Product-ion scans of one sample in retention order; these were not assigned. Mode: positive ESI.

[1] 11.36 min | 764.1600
# mass/charge | Abundance
91.0575 | 83
114.0736 | 6
149.0450 | 8
167.0555 | 30
223.0641 | 61
225.0433 | 66
227.0230 | 14
239.0945 | 7
281.0514 | 12
283.0307 | 9
285.0086 | 10
297.0820 | 10
299.0615 | 100
344.9771 | 85
355.0700 | 20
359.0287 | 11
367.9934 | 3
400.9847 | 14
415.0374 | 98
418.9414 | 3
418.9958 | 85
419.0519 | 3
431.0683 | 7
433.0472 | 9
447.3458 | 6
489.0560 | 76
507.0640 | 3
534.9659 | 2

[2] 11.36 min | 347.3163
# mass/charge | Abundance
83.0857 | 2
85.1014 | 15
89.0599 | 100
97.1015 | 2
107.0704 | 6
133.0860 | 20
151.0967 | 34

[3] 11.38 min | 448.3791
# mass/charge | Abundance
81.0700 | 9
84.0809 | 8
85.0650 | 100
91.0540 | 3
93.0699 | 10
95.0855 | 8
97.1011 | 3
105.0697 | 6
107.0855 | 23
108.0810 | 10
109.0650 | 8
109.1013 | 3
119.0855 | 3
121.1013 | 16
123.0806 | 8
125.0960 | 12
129.0186 | 3
131.0858 | 16
135.0808 | 12
139.1117 | 7
141.0915 | 2
148.1123 | 26
149.0963 | 66
151.1120 | 3
166.1228 | 94
167.1069 | 21
282.2792 | 9
430.3732 | 4

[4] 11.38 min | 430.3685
# mass/charge | Abundance
81.0702 | 23
83.0858 | 3
91.0542 | 10
93.0700 | 100
95.0859 | 14
97.1012 | 3
98.0966 | 23
105.0701 | 9
107.0855 | 16
109.1017 | 10
110.0966 | 18
111.1169 | 9
119.0857 | 5
121.1012 | 6
123.1166 | 6
125.0963 | 7
133.1012 | 95
135.1172 | 6
150.1279 | 16
151.1119 | 74
166.1230 | 3
168.1386 | 49
245.2266 | 7
263.2379 | 7
280.2640 | 3
311.2951 | 8
360.3251 | 3
430.3670 | 51

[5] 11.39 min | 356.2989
# mass/charge | Abundance
81.0701 | 76
83.0857 | 45
93.0701 | 20
95.0856 | 97
97.0649 | 12
97.1013 | 41
100.0757 | 14
105.0702 | 15
107.0855 | 20
109.1013 | 52
114.0916 | 15
119.0854 | 16
121.1012 | 32
123.1170 | 28
133.1012 | 25
135.1170 | 31
137.1326 | 15
147.1168 | 21
161.1328 | 19
173.1362 | 15
175.1483 | 16
177.1638 | 14
191.1797 | 12
207.2113 | 11
273.2576 | 62
291.2682 | 100
308.2948 | 60
339.2703 | 24

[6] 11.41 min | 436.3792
# mass/charge | Abundance
91.0543 | 2
95.0856 | 5
109.1013 | 19
111.1169 | 3
119.0857 | 4
136.1124 | 3
137.0962 | 7
154.1228 | 94
172.1333 | 100
418.3682 | 4

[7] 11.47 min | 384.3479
# mass/charge | Abundance
81.0701 | 16
83.0858 | 25
85.1013 | 2
95.0855 | 17
97.0648 | 8
97.1013 | 21
100.0759 | 11
107.0856 | 7
109.1014 | 12
111.0807 | 8
111.1170 | 13
114.0915 | 13
121.1013 | 16
123.1171 | 5
125.0962 | 4
125.1328 | 3
128.1066 | 3
135.1170 | 13
139.1125 | 4
145.8862 | 3
149.1328 | 14
153.1278 | 2
163.1488 | 5
177.1639 | 3
292.2631 | 3
303.3047 | 23
321.3150 | 30
338.3419 | 100

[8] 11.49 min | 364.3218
# mass/charge | Abundance
82.0653 | 100
83.0493 | 22
89.0598 | 6
100.0758 | 53
149.0235 | 2
151.0969 | 2

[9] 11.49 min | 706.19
# mass/charge | Abundance
91.0576 | 70
107.0522 | 9
149.0452 | 10
167.0560 | 20
223.0640 | 36
225.0428 | 27
225.0612 | 7
239.0960 | 12
268.9789 | 10
281.0510 | 11
285.0097 | 46
299.0616 | 100
301.0594 | 15
344.9771 | 9
355.0703 | 94
357.0692 | 3
359.0294 | 41
361.0288 | 4
371.0637 | 33
371.1024 | 4
372.0659 | 16
373.0621 | 40
375.0749 | 3
415.0373 | 12
417.0348 | 17
418.9937 | 4
429.0889 | 15
510.5024 | 3

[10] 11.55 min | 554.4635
# mass/charge | Abundance
83.0858 | 4
85.1014 | 17
87.0443 | 4
89.0599 | 100
91.0575 | 3
97.1013 | 6
111.1171 | 3
117.0910 | 5
133.0861 | 59
177.1125 | 18
221.1380 | 3
223.0646 | 2
239.1493 | 2
283.1757 | 2
285.0101 | 2
299.0635 | 2
299.2947 | 5
327.2010 | 9
343.3202 | 3
355.0695 | 3
447.3480 | 5
537.4374 | 10

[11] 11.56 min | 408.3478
# mass/charge | Abundance
84.0809 | 7
85.0651 | 12
109.1012 | 4
112.0758 | 80
115.0757 | 3
126.0916 | 12
127.0753 | 3
144.1020 | 100
144.1385 | 17

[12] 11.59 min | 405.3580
# mass/charge | Abundance
83.0857 | 3
85.1014 | 17
89.0599 | 100
93.0701 | 2
97.1012 | 4
107.0704 | 7
119.0857 | 3
133.0861 | 37
136.1125 | 3
151.0969 | 6
151.1109 | 2
177.1130 | 5
195.1230 | 22

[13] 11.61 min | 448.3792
# mass/charge | Abundance
81.0701 | 3
93.0701 | 3
95.0856 | 5
109.1013 | 9
119.0856 | 3
121.1012 | 3
137.0963 | 4
154.1228 | 44
166.1230 | 4
186.1491 | 100
416.3537 | 5
448.3811 | 41

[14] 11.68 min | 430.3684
# mass/charge | Abundance
79.0545 | 3
81.0702 | 7
91.0541 | 20
93.0700 | 38
95.0856 | 7
105.0701 | 4
107.0857 | 7
108.0810 | 4
109.0650 | 3
109.1015 | 5
110.0968 | 3
119.0857 | 75
121.1014 | 5
125.0961 | 3
131.0863 | 5
133.1014 | 5
136.1122 | 100
138.1283 | 4
148.1124 | 5
149.0965 | 8
151.1119 | 29
166.0863 | 3
166.1231 | 6
168.1385 | 46
311.2939 | 4
360.0290 | 4
398.3428 | 10
430.3638 | 24

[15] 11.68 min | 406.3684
# mass/charge | Abundance
81.0701 | 9
88.0757 | 3
91.0544 | 9
93.0700 | 100
98.0966 | 15
102.0915 | 2
105.0700 | 7
107.0857 | 10
109.1014 | 6
110.0966 | 18
124.1120 | 2
125.0963 | 9
133.1013 | 80
142.1229 | 7
150.1280 | 16
151.1119 | 64
168.1385 | 39
256.2637 | 80
336.3261 | 2

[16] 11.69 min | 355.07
# mass/charge | Abundance
87.9788 | 2
91.0575 | 100
95.0853 | 4
103.0757 | 5
111.1168 | 4
114.0736 | 10
268.9779 | 25
285.0094 | 79
303.0197 | 13
355.0708 | 52

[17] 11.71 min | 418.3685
# mass/charge | Abundance
79.0545 | 22
81.0703 | 11
83.0860 | 3
85.0649 | 3
91.0544 | 11
93.0700 | 46
95.0857 | 25
96.0808 | 4
97.0645 | 3
97.1014 | 4
107.0858 | 24
109.1016 | 20
110.0965 | 4
111.0806 | 3
111.1170 | 3
119.0857 | 29
121.1013 | 5
124.1122 | 56
135.1166 | 8
136.1122 | 28
137.0964 | 24
138.1279 | 38
139.1119 | 90
153.1386 | 3
154.1229 | 100
156.1389 | 27
282.2794 | 11
386.3416 | 9

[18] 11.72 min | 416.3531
# mass/charge | Abundance
79.0543 | 5
81.0701 | 12
89.0596 | 5
91.0541 | 13
93.0699 | 36
95.0856 | 23
105.0703 | 3
107.0856 | 8
109.1012 | 15
110.0965 | 6
111.0807 | 3
117.0700 | 5
119.0857 | 31
121.1013 | 6
134.0966 | 44
135.0807 | 6
136.1122 | 29
137.0961 | 23
145.1015 | 2
151.0967 | 5
152.0706 | 8
152.1074 | 10
154.1228 | 100
245.2263 | 2
319.2848 | 3
398.3423 | 2
416.3505 | 63

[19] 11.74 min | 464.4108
# mass/charge | Abundance
81.0701 | 14
83.0857 | 4
84.0810 | 4
91.0543 | 9
93.0700 | 71
95.0855 | 7
101.0598 | 6
105.0701 | 6
107.0856 | 11
109.1015 | 4
119.0857 | 4
123.0805 | 7
125.0963 | 7
133.1013 | 55
135.1171 | 4
147.1170 | 5
150.1278 | 4
151.1120 | 29
154.1231 | 8
165.1277 | 4
168.1020 | 7
168.1383 | 13
171.1495 | 6
182.1542 | 100
200.1646 | 96
282.2788 | 8
446.3997 | 9
447.3465 | 4

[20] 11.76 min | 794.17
# mass/charge | Abundance
91.0574 | 83
107.0522 | 13
114.0735 | 4
149.0454 | 10
163.0608 | 4
167.0556 | 35
181.0712 | 17
223.0641 | 10
225.0431 | 16
237.0802 | 13
239.0952 | 3
285.0092 | 9
287.0053 | 3
297.0455 | 5
299.0609 | 14
341.0207 | 3
342.9993 | 11
344.9755 | 18
355.0695 | 9
357.0130 | 13
359.0290 | 85
361.0276 | 5
371.0641 | 46
415.0378 | 16
418.9954 | 10
445.0840 | 100
534.9694 | 5
608.9871 | 11

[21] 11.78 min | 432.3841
# mass/charge | Abundance
81.0701 | 11
83.0857 | 4
91.0542 | 8
93.0699 | 100
95.0855 | 5
97.1012 | 4
98.0965 | 13
105.0699 | 7
107.0856 | 10
109.1012 | 6
110.0965 | 20
111.1168 | 2
121.1011 | 3
125.0962 | 4
133.1012 | 79
135.1167 | 3
149.1325 | 2
150.1279 | 13
151.1119 | 56
168.1384 | 48
247.2422 | 4
265.2526 | 4
282.2789 | 14
432.3843 | 17

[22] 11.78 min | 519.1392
# mass/charge | Abundance
91.0573 | 21
149.0442 | 13
167.0556 | 40
225.0431 | 7
239.0952 | 7
267.0028 | 2
281.0515 | 11
283.0311 | 12
299.0616 | 100
344.9759 | 20
359.0284 | 9
408.3421 | 2
415.0384 | 13

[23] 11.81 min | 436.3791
# mass/charge | Abundance
81.0700 | 2
95.0856 | 22
97.1012 | 11
112.1121 | 3
122.0965 | 2
123.0804 | 4
140.1070 | 50
172.1333 | 100
436.3846 | 7

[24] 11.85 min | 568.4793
# mass/charge | Abundance
83.0855 | 4
85.1014 | 18
87.0442 | 5
89.0598 | 100
91.0573 | 4
97.1011 | 7
117.0911 | 6
133.0860 | 59
167.0554 | 2
177.1123 | 19
223.0636 | 4
225.0430 | 2
237.0797 | 10
285.0085 | 3
299.0617 | 11
313.3105 | 5
327.2020 | 12
355.0695 | 8
357.3385 | 4
447.3467 | 5
551.4522 | 11

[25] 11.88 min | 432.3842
# mass/charge | Abundance
81.0701 | 13
83.0858 | 9
91.0540 | 5
93.0700 | 100
95.0855 | 13
97.0649 | 4
97.1016 | 8
98.0964 | 4
105.0701 | 5
107.0857 | 22
108.0808 | 8
109.1014 | 14
110.0965 | 20
111.1171 | 5
121.1012 | 13
125.0966 | 8
133.1013 | 65
135.1165 | 8
136.0760 | 9
136.1123 | 4
138.1278 | 9
150.1278 | 18
151.1120 | 64
153.1277 | 13
168.1020 | 10
168.1385 | 72
247.2438 | 4
282.2792 | 21

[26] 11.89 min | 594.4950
# mass/charge | Abundance
81.0701 | 11
83.0858 | 28
87.0441 | 3
89.0599 | 100
95.0856 | 13
97.1013 | 26
109.1013 | 10
111.1168 | 16
123.1169 | 2
125.1325 | 2
133.0861 | 67
157.1003 | 2
177.1125 | 16
239.1489 | 3
299.0610 | 3
300.1205 | 2
327.2024 | 4
335.2049 | 2
364.9021 | 2
447.3429 | 2
577.4661 | 9

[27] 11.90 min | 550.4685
# mass/charge | Abundance
81.0702 | 9
83.0857 | 20
85.1015 | 5
87.0441 | 4
89.0598 | 100
95.0857 | 7
97.1013 | 22
109.1012 | 7
111.1168 | 13
117.0909 | 2
123.1169 | 3
125.1325 | 4
133.0860 | 60
177.1124 | 18
195.1230 | 3
239.1490 | 3
283.1752 | 18
339.3255 | 2
447.3465 | 4
533.4413 | 14

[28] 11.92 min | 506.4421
# mass/charge | Abundance
81.0701 | 12
83.0858 | 22
85.1015 | 4
89.0599 | 100
91.0576 | 3
95.0856 | 12
97.1013 | 24
109.1013 | 4
111.1172 | 13
123.1173 | 3
125.1329 | 3
133.0861 | 62
134.0965 | 2
151.0963 | 7
167.0556 | 3
177.1121 | 13
195.1227 | 3
225.1477 | 7
239.1490 | 28
265.0632 | 8
321.1245 | 12
337.6777 | 2
377.1880 | 27
419.9968 | 8
433.2509 | 8
447.3450 | 3
489.3110 | 4
489.4145 | 21

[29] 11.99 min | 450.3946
# mass/charge | Abundance
95.0856 | 3
109.1013 | 12
119.0856 | 3
136.1122 | 2
137.0962 | 4
154.1228 | 65
186.1490 | 100
418.3677 | 3

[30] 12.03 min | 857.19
# mass/charge | Abundance
91.0575 | 39
93.0543 | 5
167.0555 | 10
223.0642 | 11
224.0643 | 8
225.0429 | 9
225.0622 | 4
227.0416 | 5
285.0096 | 10
286.0098 | 3
287.0074 | 10
299.0618 | 12
300.0613 | 7
301.0606 | 12
302.0602 | 12
355.0713 | 5
356.0723 | 8
357.0699 | 14
358.0686 | 9
359.0262 | 4
359.0676 | 5
360.0298 | 4
361.0272 | 16
362.0260 | 4
431.0918 | 3
432.0853 | 3
715.1568 | 2
857.1863 | 100

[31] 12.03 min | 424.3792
# mass/charge | Abundance
81.0700 | 3
83.0858 | 5
86.0602 | 73
88.0758 | 21
89.0599 | 5
95.0859 | 4
98.0965 | 6
101.0963 | 4
104.0708 | 6
109.1015 | 4
160.1334 | 100
306.2790 | 24
308.2952 | 15
350.3077 | 3

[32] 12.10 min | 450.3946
# mass/charge | Abundance
89.0598 | 3
91.0541 | 2
95.0857 | 4
109.1013 | 11
119.0853 | 2
136.1121 | 2
137.0962 | 4
154.1228 | 67
186.1490 | 100
418.3683 | 3

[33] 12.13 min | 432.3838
# mass/charge | Abundance
79.0544 | 2
81.0701 | 5
91.0543 | 21
93.0700 | 39
95.0856 | 7
107.0857 | 5
108.0811 | 2
109.0649 | 3
109.1013 | 3
110.0966 | 4
117.0699 | 3
119.0856 | 85
121.1012 | 3
125.0963 | 4
133.1012 | 3
136.1122 | 100
138.1279 | 4
151.1119 | 36
168.1385 | 41
282.2794 | 2
400.3575 | 8

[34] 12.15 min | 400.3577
# mass/charge | Abundance
91.0543 | 12
93.0700 | 9
119.0856 | 100
136.1122 | 33
282.2789 | 2

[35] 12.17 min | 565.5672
# mass/charge | Abundance
281.2953 | 32
282.2791 | 100
299.3056 | 23
309.3262 | 31
310.3103 | 91
327.3370 | 25
565.5655 | 16

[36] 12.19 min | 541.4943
# mass/charge | Abundance
81.0702 | 3
91.0541 | 9
93.0699 | 19
119.0857 | 69
125.0963 | 2
136.1122 | 100
151.1120 | 22
168.1385 | 30
200.1642 | 7
400.3566 | 10
432.3847 | 18

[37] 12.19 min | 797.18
# mass/charge | Abundance
91.0575 | 28
93.0543 | 7
167.0558 | 5
223.0645 | 5
237.0802 | 6
238.0799 | 3
239.0789 | 5
285.0108 | 8
286.0110 | 7
287.0070 | 13
288.0087 | 8
299.0630 | 5
300.0637 | 8
301.0598 | 12
302.0610 | 5
355.0723 | 6
356.0708 | 12
357.0685 | 18
358.0682 | 21
359.0677 | 8
360.0680 | 3
361.0263 | 9
362.0272 | 6
363.0275 | 3
431.0885 | 5
432.0900 | 7
433.0834 | 4
797.1829 | 100

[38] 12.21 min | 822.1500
# mass/charge | Abundance
91.0575 | 100
114.0737 | 4
119.9607 | 3
149.0451 | 29
167.0556 | 80
188.8823 | 3
221.0850 | 12
223.0641 | 7
225.0433 | 26
237.0802 | 3
239.0948 | 33
285.0088 | 5
299.0616 | 51
344.9766 | 17
355.0686 | 6
359.0275 | 13
415.0353 | 12
418.9945 | 25
460.9520 | 21
475.0002 | 11
478.9618 | 6
534.9744 | 21
549.0192 | 14
594.9349 | 19
608.9866 | 14
612.9455 | 5
623.0367 | 5
683.0074 | 4

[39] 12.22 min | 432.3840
# mass/charge | Abundance
81.0701 | 3
91.0543 | 20
93.0700 | 37
95.0856 | 5
107.0857 | 3
108.0809 | 2
109.0650 | 3
109.1014 | 3
110.0965 | 5
117.0700 | 3
119.0856 | 78
121.1014 | 3
125.0962 | 3
133.1012 | 2
136.1122 | 100
138.1278 | 6
151.1119 | 33
168.1385 | 48
282.2788 | 2
308.2951 | 2
400.3575 | 7

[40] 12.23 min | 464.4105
# mass/charge | Abundance
81.0701 | 5
91.0543 | 4
93.0700 | 3
95.0855 | 2
119.0856 | 6
121.1014 | 2
123.1170 | 3
133.1011 | 3
136.1122 | 6
151.1119 | 4
168.1385 | 82
200.1646 | 100
432.3843 | 7

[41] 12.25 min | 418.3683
# mass/charge | Abundance
81.0701 | 6
83.0858 | 4
85.0652 | 4
91.0543 | 11
93.0700 | 35
95.0857 | 18
97.1012 | 3
109.1014 | 11
110.0968 | 7
111.0807 | 6
119.0857 | 29
121.1012 | 2
135.1171 | 3
136.1123 | 31
137.0963 | 19
149.1331 | 2
154.1228 | 100
247.2423 | 3
265.2520 | 3
282.2796 | 12

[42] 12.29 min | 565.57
# mass/charge | Abundance
281.2949 | 26
282.2791 | 95
299.3056 | 21
309.3262 | 29
310.3103 | 100
327.3369 | 18
565.5672 | 13

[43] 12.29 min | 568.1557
# mass/charge | Abundance
90.9764 | 3
91.0575 | 23
107.0524 | 3
149.0451 | 8
154.1228 | 3
163.0607 | 38
167.0558 | 28
181.0713 | 89
186.1492 | 3
223.0648 | 4
226.9513 | 4
237.0788 | 21
281.0518 | 10
283.0289 | 13
285.0470 | 3
297.0459 | 81
299.0615 | 100
344.9767 | 53
359.0299 | 15
415.0367 | 37
447.3450 | 3
519.1029 | 78
537.1149 | 2

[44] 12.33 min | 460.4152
# mass/charge | Abundance
81.0701 | 14
83.0855 | 4
91.0544 | 8
93.0700 | 100
95.0855 | 6
97.1013 | 5
98.0965 | 29
105.0698 | 8
107.0856 | 16
109.1016 | 8
110.0964 | 14
121.1009 | 4
125.0962 | 5
133.1013 | 82
150.1279 | 15
151.1119 | 67
168.1385 | 45
275.2736 | 4
293.2841 | 6
310.3106 | 18
390.3742 | 6
447.3464 | 3

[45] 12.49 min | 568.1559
# mass/charge | Abundance
91.0575 | 23
107.0525 | 5
149.0450 | 10
163.0609 | 23
167.0556 | 25
181.0713 | 61
237.0797 | 11
239.0954 | 3
283.0304 | 5
297.0460 | 29
299.0618 | 23
344.9769 | 53
357.0140 | 3
359.0297 | 4
415.0374 | 47
418.9950 | 3
431.0331 | 8
433.0464 | 2
505.0863 | 2
519.1029 | 100

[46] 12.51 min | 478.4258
# mass/charge | Abundance
81.0701 | 4
84.0810 | 3
95.0857 | 2
135.1168 | 3
147.1172 | 2
164.1434 | 2
182.1541 | 85
214.1803 | 100
446.3991 | 8

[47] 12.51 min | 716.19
# mass/charge | Abundance
91.0575 | 13
107.0522 | 5
149.0449 | 3
154.1227 | 5
163.0609 | 5
167.0556 | 6
171.1480 | 3
181.0712 | 12
223.0639 | 6
225.0434 | 3
237.0795 | 100
285.0104 | 4
299.0618 | 3
311.0977 | 3
355.0701 | 3
357.0117 | 4
359.0292 | 19
371.0649 | 25
445.0840 | 25
619.4379 | 3

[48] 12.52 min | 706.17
# mass/charge | Abundance
91.0575 | 30
109.1014 | 3
149.0448 | 3
154.1229 | 48
155.1255 | 3
167.0559 | 10
169.0529 | 3
186.1490 | 100
187.1528 | 16
285.0074 | 7
286.0106 | 3
287.0074 | 10
299.0613 | 4
301.0592 | 9
346.9737 | 3
356.0686 | 4
357.0684 | 15
358.0668 | 3
359.0678 | 4
360.0291 | 8
361.0275 | 13
363.0258 | 7
424.3785 | 4
425.2274 | 4
446.0872 | 3
447.0816 | 24
448.0828 | 9
449.0815 | 22

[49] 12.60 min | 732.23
# mass/charge | Abundance
91.0576 | 5
109.1011 | 3
154.1229 | 17
155.1263 | 3
167.0555 | 3
181.0712 | 2
186.1491 | 38
187.1526 | 9
223.0639 | 5
225.0429 | 3
237.0796 | 100
238.0804 | 6
239.0762 | 6
285.0090 | 3
299.0620 | 4
311.0979 | 4
355.0699 | 4
359.0291 | 6
429.0884 | 4

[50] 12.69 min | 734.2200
# mass/charge | Abundance
91.0575 | 26
149.0447 | 4
167.0555 | 6
223.0639 | 8
225.0435 | 4
237.0795 | 100
238.0802 | 42
239.0766 | 58
240.0766 | 8
241.0747 | 3
253.0739 | 23
254.0746 | 7
255.0712 | 8
285.0100 | 8
286.0101 | 4
287.0076 | 5
299.0624 | 16
300.0611 | 8
301.0594 | 13
355.0705 | 16
356.0698 | 9
357.0689 | 19
359.0295 | 9
360.0283 | 3
361.0272 | 14
429.0886 | 5
430.0892 | 4
431.0876 | 11

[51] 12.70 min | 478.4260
# mass/charge | Abundance
81.0701 | 2
95.0856 | 3
109.1013 | 11
119.0856 | 3
137.0962 | 4
154.1228 | 65
186.1490 | 100
446.3985 | 4

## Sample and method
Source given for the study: environmental samples
Instrument: Q Exactive
This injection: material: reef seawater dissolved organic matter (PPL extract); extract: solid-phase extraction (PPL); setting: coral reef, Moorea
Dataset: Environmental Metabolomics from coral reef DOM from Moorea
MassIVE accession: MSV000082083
